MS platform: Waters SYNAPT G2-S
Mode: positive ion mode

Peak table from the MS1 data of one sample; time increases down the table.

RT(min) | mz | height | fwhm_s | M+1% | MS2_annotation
10.67 | 290.160 | 3.7e6 | 17 | 13 |
10.67 | 288.144 | 2.3e4 | 12 | - |
10.67 | 369.249 | 1.7e4 | 33 | 22 |
10.67 | 268.051 | 7.8e3 | 17 | - |
10.67 | 144.102 | 7.5e3 | 17 | - |
10.73 | 262.128 | 4.3e4 | 12 | - |
10.73 | 270.063 | 2.8e4 | 17 | - |
10.81 | 160.133 | 1.1e6 | 12 | 7 | C8H18NO2+
10.81 | 276.144 | 5.5e5 | 12 | - |
10.81 | 334.185 | 2.5e5 | 12 | - |
10.81 | 101.060 | 1.1e5 | 12 | - |
10.81 | 288.227 | 1.5e4 | 12 | - |
10.87 | 296.066 | 3.1e5 | 12 | - |
10.87 | 348.070 | 2.6e5 | 17 | 10 |
10.87 | 236.992 | 5.3e4 | 12 | - |
10.87 | 542.066 | 2.1e4 | 12 | - |
10.87 | 298.065 | 1.9e4 | 21 | - |
10.87 | 302.159 | 8.3e3 | 21 | - |
10.87 | 376.196 | 8.2e3 | 21 | - |
10.93 | 258.110 | 3.0e6 | 16 | - | C8H21NO6P+
10.93 | 104.107 | 1.6e6 | 16 | - |
10.93 | 442.964 | 1.8e5 | 25 | 9 |
10.93 | 184.073 | 1.5e5 | 16 | - |
10.93 | 144.066 | 5.7e4 | 16 | - |
10.93 | 524.056 | 2.9e4 | 16 | - |
10.93 | 428.036 | 1.0e4 | 21 | - |
10.93 | 212.128 | 8.2e3 | 12 | - |
11.02 | 306.154 | 1.3e6 | 17 | - |
11.02 | 381.079 | 8.5e5 | 17 | 11 |
11.02 | 365.105 | 1.8e5 | 17 | 11 |
11.02 | 145.050 | 3.9e4 | 17 | - |
11.02 | 324.128 | 3.5e4 | 17 | - |
11.02 | 347.155 | 2.9e4 | 21 | - |
11.02 | 162.076 | 2.6e4 | 17 | - |
11.02 | 342.138 | 2.6e4 | 17 | - |
11.02 | 127.039 | 1.5e4 | 17 | - |
11.02 | 159.076 | 1.4e4 | 26 | - |
11.02 | 163.061 | 1.3e4 | 30 | - |
11.02 | 325.112 | 1.2e4 | 17 | - |
11.08 | 350.180 | 1.8e5 | 12 | - |
11.08 | 380.094 | 5.2e4 | 17 | - |
11.08 | 178.072 | 2.0e4 | 17 | - |
11.08 | 374.157 | 8.8e3 | 17 | - |
11.08 | 364.120 | 7.8e3 | 21 | - |
11.16 | 369.212 | 8.2e4 | 17 | 19 |
11.16 | 357.212 | 7.4e4 | 26 | 18 |
11.16 | 344.085 | 5.3e4 | 17 | - |
11.16 | 276.191 | 2.2e4 | 17 | - |
11.22 | 261.145 | 4.9e6 | 17 | - | C11H21N2O5+
11.22 | 348.070 | 4.0e6 | 17 | 11 |
11.22 | 136.062 | 1.6e6 | 17 | 5 |
11.22 | 386.025 | 1.8e5 | 17 | - |
11.22 | 344.146 | 1.6e5 | 14 | - |
11.22 | 550.125 | 8.3e4 | 14 | 22 |
11.22 | 370.051 | 3.1e4 | 16 | - |
11.22 | 305.110 | 1.7e4 | 12 | 24 |
11.22 | 250.093 | 1.6e4 | 12 | - |
11.31 | 180.088 | 5.2e5 | 12 | - | C7H10N5O+
11.31 | 442.964 | 5.2e4 | 12 | - |
11.31 | 249.144 | 2.3e4 | 16 | - |
11.31 | 186.106 | 9.2e3 | 33 | - |
11.31 | 758.219 | 8.8e3 | 63 | - |
11.37 | 426.990 | 9.6e4 | 12 | - |
11.37 | 198.974 | 6.3e4 | 12 | - |
11.37 | 234.997 | 1.9e4 | 35 | - |
11.37 | 230.096 | 8.5e3 | 30 | - |
11.37 | 629.822 | 7.6e3 | 16 | - |
11.43 | 260.171 | 7.1e4 | 12 | - |
11.43 | 238.967 | 1.8e4 | 12 | - |
11.43 | 680.202 | 1.0e4 | 51 | - |
11.51 | 144.927 | 1.4e4 | 26 | - |
11.51 | 615.173 | 1.2e4 | 12 | - |
11.51 | 226.904 | 8.6e3 | 17 | - |
11.51 | 200.040 | 7.5e3 | 26 | - |
11.57 | 128.953 | 3.6e5 | 22 | - |
11.57 | 104.992 | 8.9e4 | 17 | - |
11.57 | 316.920 | 7.7e4 | 22 | - |
11.57 | 186.995 | 5.7e4 | 17 | - |
11.57 | 292.959 | 5.5e4 | 17 | - |
11.57 | 186.912 | 5.1e4 | 17 | - |
11.57 | 234.917 | 3.8e4 | 22 | - |
11.57 | 256.979 | 3.7e4 | 17 | - |
11.57 | 274.910 | 3.6e4 | 22 | - |
11.57 | 340.881 | 2.9e4 | 22 | - |
11.57 | 398.922 | 2.7e4 | 17 | - |
11.57 | 142.948 | 2.7e4 | 14 | - |
11.57 | 268.915 | 2.3e4 | 14 | - |
11.57 | 446.844 | 2.2e4 | 22 | - |
11.57 | 438.915 | 2.1e4 | 17 | - |
11.57 | 206.940 | 2.0e4 | 14 | - |
11.57 | 356.912 | 2.0e4 | 22 | - |
11.57 | 480.925 | 2.0e4 | 17 | - |
11.57 | 250.949 | 2.0e4 | 17 | - |
11.57 | 562.928 | 1.9e4 | 12 | - |
11.57 | 380.874 | 1.9e4 | 22 | - |
11.57 | 552.808 | 1.8e4 | 22 | - |
11.57 | 422.883 | 1.7e4 | 22 | - |
11.57 | 504.886 | 1.6e4 | 17 | - |
11.57 | 586.889 | 1.5e4 | 17 | - |
11.57 | 228.922 | 1.5e4 | 17 | - |
11.57 | 462.876 | 1.4e4 | 22 | - |
11.57 | 544.879 | 1.2e4 | 12 | - |
11.57 | 528.847 | 1.1e4 | 22 | - |
11.57 | 124.938 | 1.1e4 | 21 | - |
11.57 | 520.917 | 1.1e4 | 12 | - |
11.57 | 568.839 | 1.1e4 | 22 | - |
11.57 | 774.852 | 1.1e4 | 17 | 30 |
11.57 | 610.850 | 1.1e4 | 17 | - |
11.57 | 486.837 | 1.1e4 | 22 | - |
11.57 | 634.810 | 1.0e4 | 22 | - |
11.57 | 692.852 | 9.9e3 | 17 | - |
11.57 | 332.951 | 9.8e3 | 12 | - |
11.57 | 592.800 | 8.3e3 | 22 | - |
11.57 | 674.803 | 8.0e3 | 22 | - |
11.66 | 365.105 | 1.5e5 | 26 | 12 |
11.66 | 305.084 | 8.0e3 | 30 | - |
11.72 | 364.120 | 8.3e4 | 25 | 8 | C12H23NNaO10+
11.72 | 380.094 | 4.3e4 | 17 | - |
11.72 | 320.969 | 1.6e4 | 17 | - |
11.80 | 428.035 | 8.7e4 | 12 | - |
11.80 | 253.008 | 1.2e4 | 26 | - |
11.80 | 346.027 | 1.1e4 | 17 | - |
11.86 | 189.160 | 1.2e4 | 51 | - |
11.92 | 511.094 | 1.4e5 | 13 | - | C14H26N4NaO11P2+
11.92 | 213.123 | 8.9e4 | 13 | - |
11.92 | 277.139 | 8.6e4 | 13 | 14 |
11.92 | 668.154 | 5.2e4 | 21 | - |
11.92 | 164.930 | 5.1e4 | 16 | - |
11.92 | 180.087 | 3.4e4 | 13 | - |
11.92 | 130.086 | 2.7e4 | 16 | - |
11.92 | 284.888 | 2.3e4 | 13 | - |
11.92 | 404.846 | 2.2e4 | 13 | - |
11.92 | 244.896 | 1.8e4 | 18 | - |
11.92 | 684.201 | 1.2e4 | 46 | 49 |
11.92 | 266.878 | 1.1e4 | 13 | - |
12.01 | 489.112 | 2.4e5 | 13 | - | Citicoline, C14H26N4O11P2 [M+H]+
12.01 | 283.018 | 2.4e5 | 18 | - |
12.01 | 265.008 | 7.7e4 | 21 | - |
12.01 | 305.000 | 4.6e4 | 18 | - |
12.01 | 130.050 | 3.7e4 | 18 | - |
12.01 | 184.073 | 2.1e4 | 18 | - |
12.01 | 246.997 | 2.1e4 | 30 | - |
12.01 | 424.957 | 1.5e4 | 30 | - |
12.01 | 426.989 | 1.2e4 | 16 | - |
12.01 | 703.128 | 1.1e4 | 18 | - |
12.01 | 286.990 | 8.6e3 | 18 | - |
12.07 | 346.040 | 1.2e5 | 14 | - |
12.07 | 112.051 | 4.3e4 | 14 | - |
12.07 | 368.022 | 3.6e4 | 18 | - |
12.07 | 120.966 | 9.9e3 | 34 | - |
12.07 | 177.033 | 9.7e3 | 13 | - |
12.07 | 425.195 | 8.1e3 | 21 | - |
12.15 | 457.167 | 3.9e4 | 14 | - |
12.15 | 387.047 | 2.0e4 | 21 | - |
12.15 | 484.275 | 1.6e4 | 34 | 32 |
12.15 | 246.080 | 1.1e4 | 30 | - |
12.22 | 568.182 | 2.7e4 | 21 | - |
12.22 | 317.192 | 1.8e4 | 23 | - |
12.22 | 422.223 | 1.1e4 | 21 | - |
12.30 | 239.150 | 4.0e5 | 12 | 11 |
12.30 | 428.035 | 2.3e5 | 21 | 12 |
12.30 | 508.001 | 1.4e5 | 12 | - |
12.30 | 180.077 | 1.0e5 | 12 | - | C8H10N3O2+
12.30 | 450.017 | 5.4e4 | 21 | - |
12.30 | 136.062 | 4.4e4 | 25 | - |
12.30 | 222.997 | 2.2e4 | 21 | - |
12.30 | 134.071 | 2.1e4 | 12 | - |
12.36 | 283.018 | 2.8e5 | 17 | 6 |
12.36 | 529.982 | 5.5e4 | 12 | - |
12.36 | 298.992 | 1.7e4 | 12 | - |
12.36 | 410.025 | 1.5e4 | 12 | - |
12.36 | 320.974 | 1.4e4 | 12 | - |
12.36 | 127.039 | 8.0e3 | 26 | - |
12.42 | 584.156 | 1.4e4 | 21 | - |
12.51 | 348.069 | 7.6e4 | 18 | - |
12.51 | 427.093 | 2.4e4 | 18 | - |
12.51 | 848.395 | 1.1e4 | 16 | - |
12.57 | 613.157 | 6.6e6 | 13 | 28 |
12.57 | 484.114 | 1.4e6 | 13 | 17 |
12.57 | 635.138 | 9.3e5 | 18 | 22 |
12.57 | 355.073 | 5.5e5 | 13 | - |
12.57 | 651.112 | 3.7e5 | 18 | 21 |
12.57 | 538.125 | 1.9e5 | 13 | - | C18H28N5O10S2+
12.57 | 595.146 | 1.6e5 | 13 | - |
12.57 | 130.050 | 1.6e5 | 18 | - |
12.57 | 307.082 | 1.3e5 | 13 | - |
12.57 | 231.043 | 7.4e4 | 13 | - |
12.57 | 308.088 | 7.3e4 | 18 | - |
12.57 | 298.569 | 5.6e4 | 13 | - |
12.57 | 275.566 | 4.6e4 | 13 | - |
12.57 | 257.076 | 2.9e4 | 21 | - |
12.57 | 550.125 | 2.5e4 | 13 | - |
12.57 | 179.048 | 2.0e4 | 18 | - |
12.57 | 177.033 | 1.9e4 | 18 | - |
12.57 | 209.004 | 1.2e4 | 14 | - |
12.65 | 486.179 | 2.3e4 | 18 | - |
12.65 | 604.020 | 1.7e4 | 26 | - |
12.72 | 527.156 | 2.7e6 | 17 | 19 |
12.72 | 543.130 | 1.1e6 | 17 | 17 |
12.72 | 526.172 | 6.3e4 | 14 | - |
12.72 | 180.088 | 3.2e4 | 14 | - |
12.72 | 542.145 | 2.5e4 | 17 | - |
12.72 | 504.190 | 1.7e4 | 14 | - |
12.80 | 664.782 | 1.4e4 | 21 | 75 |
12.80 | 246.181 | 1.2e4 | 16 | - |
13.01 | 232.036 | 2.0e4 | 14 | - |
13.07 | 431.234 | 1.2e4 | 21 | - |
13.15 | 184.073 | 3.7e6 | 17 | - | C5H15NO4P+
13.15 | 104.107 | 2.2e5 | 26 | - |
13.15 | 262.050 | 3.4e4 | 17 | - |
13.79 | 801.908 | 8.0e3 | 21 | - |
13.79 | 825.745 | 7.9e3 | 17 | - |
13.86 | 746.207 | 2.0e4 | 21 | - |
13.86 | 730.229 | 1.4e4 | 17 | - |
13.92 | 704.198 | 4.5e4 | 12 | - |
13.92 | 666.241 | 4.3e4 | 16 | - |
13.92 | 688.222 | 3.3e4 | 21 | - |
13.92 | 839.404 | 3.0e4 | 21 | 22 |
13.92 | 799.430 | 2.7e4 | 30 | - |
13.92 | 839.501 | 2.5e4 | 16 | 36 |
13.92 | 799.579 | 2.4e4 | 16 | 29 |
13.92 | 799.478 | 2.3e4 | 16 | - |
13.92 | 839.450 | 2.3e4 | 16 | - |
13.92 | 839.601 | 2.3e4 | 16 | 29 |
13.92 | 839.302 | 2.2e4 | 21 | - |
13.92 | 763.182 | 2.2e4 | 16 | - |
13.92 | 799.387 | 2.0e4 | 21 | 93 |
13.92 | 799.619 | 2.0e4 | 16 | - |
13.92 | 763.366 | 1.9e4 | 21 | - |
13.92 | 763.278 | 1.8e4 | 21 | - |
13.92 | 839.200 | 1.5e4 | 25 | - |
13.92 | 763.235 | 1.1e4 | 43 | - |
13.92 | 832.404 | 1.1e4 | 25 | 64 |
13.92 | 785.793 | 9.6e3 | 21 | - |
13.92 | 799.520 | 8.9e3 | 30 | - |
13.92 | 730.176 | 8.2e3 | 26 | - |
13.92 | 785.993 | 8.1e3 | 30 | - |
13.92 | 799.290 | 8.1e3 | 30 | - |
13.92 | 841.105 | 7.9e3 | 26 | 81 |
13.92 | 763.459 | 7.7e3 | 25 | - |
14.00 | 705.182 | 5.9e5 | 17 | 23 |
14.00 | 689.208 | 5.3e5 | 17 | 23 |
14.00 | 839.559 | 1.3e4 | 21 | - |
14.00 | 839.344 | 8.2e3 | 21 | - |
14.06 | 808.847 | 1.7e4 | 17 | - |
14.06 | 808.794 | 1.7e4 | 17 | - |
14.06 | 808.994 | 1.1e4 | 30 | 43 |
14.06 | 808.947 | 7.4e3 | 26 | - |
14.50 | 792.073 | 1.5e4 | 21 | 72 |
14.50 | 761.840 | 1.2e4 | 17 | - |
14.50 | 679.207 | 1.1e4 | 17 | - |
14.50 | 791.906 | 9.8e3 | 33 | 115 |
14.50 | 761.981 | 9.2e3 | 16 | - |
14.50 | 679.061 | 9.2e3 | 17 | - |
14.50 | 762.120 | 8.0e3 | 17 | - |
14.50 | 678.919 | 7.5e3 | 21 | - |
14.56 | 679.349 | 8.3e3 | 21 | - |
14.85 | 770.730 | 2.5e4 | 17 | 74 |
14.85 | 660.769 | 1.8e4 | 17 | - |
14.85 | 770.561 | 1.8e4 | 17 | 133 |
14.85 | 660.912 | 1.5e4 | 17 | - |
14.91 | 828.294 | 1.3e4 | 26 | - |
14.99 | 613.157 | 1.2e4 | 37 | 32 |
14.99 | 765.086 | 1.1e4 | 22 | - |
15.13 | 814.047 | 9.9e3 | 21 | - |
15.13 | 814.236 | 7.9e3 | 38 | - |
15.20 | 829.428 | 1.5e4 | 12 | - |
15.20 | 746.381 | 1.1e4 | 25 | - |
15.20 | 814.322 | 8.2e3 | 17 | - |
15.20 | 814.144 | 7.9e3 | 46 | - |
15.20 | 759.885 | 7.9e3 | 21 | - |
15.20 | 813.960 | 7.8e3 | 25 | - |
15.28 | 605.307 | 4.9e4 | 21 | 66 |
15.28 | 746.296 | 1.0e4 | 21 | - |
15.34 | 172.108 | 1.3e4 | 21 | - |
15.34 | 239.114 | 9.8e3 | 50 | 14 |
15.34 | 298.187 | 8.7e3 | 50 | 19 |
15.40 | 832.238 | 7.5e4 | 34 | 78 |
15.40 | 404.174 | 3.3e4 | 21 | 25 |
15.40 | 360.184 | 1.7e4 | 21 | 20 |
15.48 | 442.129 | 9.2e3 | 29 | 18 |
15.54 | 266.159 | 1.3e4 | 29 | 13 |
15.54 | 116.070 | 1.2e4 | 41 | - |
15.62 | 203.150 | 1.8e5 | 32 | 8 |
15.62 | 158.129 | 1.2e4 | 32 | 10 |
15.76 | 355.069 | 1.8e4 | 118 | 32 |
15.76 | 341.017 | 7.9e3 | 123 | - |
15.82 | 841.665 | 1.1e4 | 20 | 58 |
15.82 | 815.649 | 1.0e4 | 24 | 61 |
15.82 | 429.087 | 8.4e3 | 110 | 40 |
15.88 | 829.664 | 1.1e4 | 25 | 55 |
15.88 | 803.648 | 9.1e3 | 25 | 38 |
15.96 | 843.680 | 1.7e4 | 24 | 53 |
15.96 | 817.664 | 1.3e4 | 29 | 53 |
15.96 | 822.751 | 8.3e3 | 24 | 56 | TG 48:1, C51H96O6 [M+NH4]+
15.96 | 848.767 | 7.7e3 | 20 | 24 |
15.96 | 796.735 | 7.7e3 | 29 | 49 | TG 46:0, C49H94O6 [M+NH4]+
16.02 | 831.680 | 1.4e4 | 25 | 56 |
16.02 | 281.051 | 1.3e4 | 164 | - |
16.02 | 810.751 | 7.9e3 | 25 | 49 |
16.02 | 551.501 | 7.5e3 | 32 | 40 |
16.10 | 845.695 | 1.7e4 | 29 | 51 |
16.10 | 824.767 | 1.0e4 | 25 | 47 |
17.12 | 762.216 | 8.4e3 | 210 | - |
17.20 | 684.200 | 5.9e4 | 243 | - |
17.26 | 758.219 | 6.6e4 | 247 | 71 |
17.26 | 686.199 | 2.9e4 | 242 | - |
17.54 | 761.217 | 1.8e4 | 235 | - |
17.60 | 685.201 | 3.8e4 | 243 | - |
17.60 | 687.199 | 1.2e4 | 242 | - |
18.41 | 612.180 | 1.2e4 | 299 | - |
20.75 | 118.086 | 8.3e3 | 61 | - |
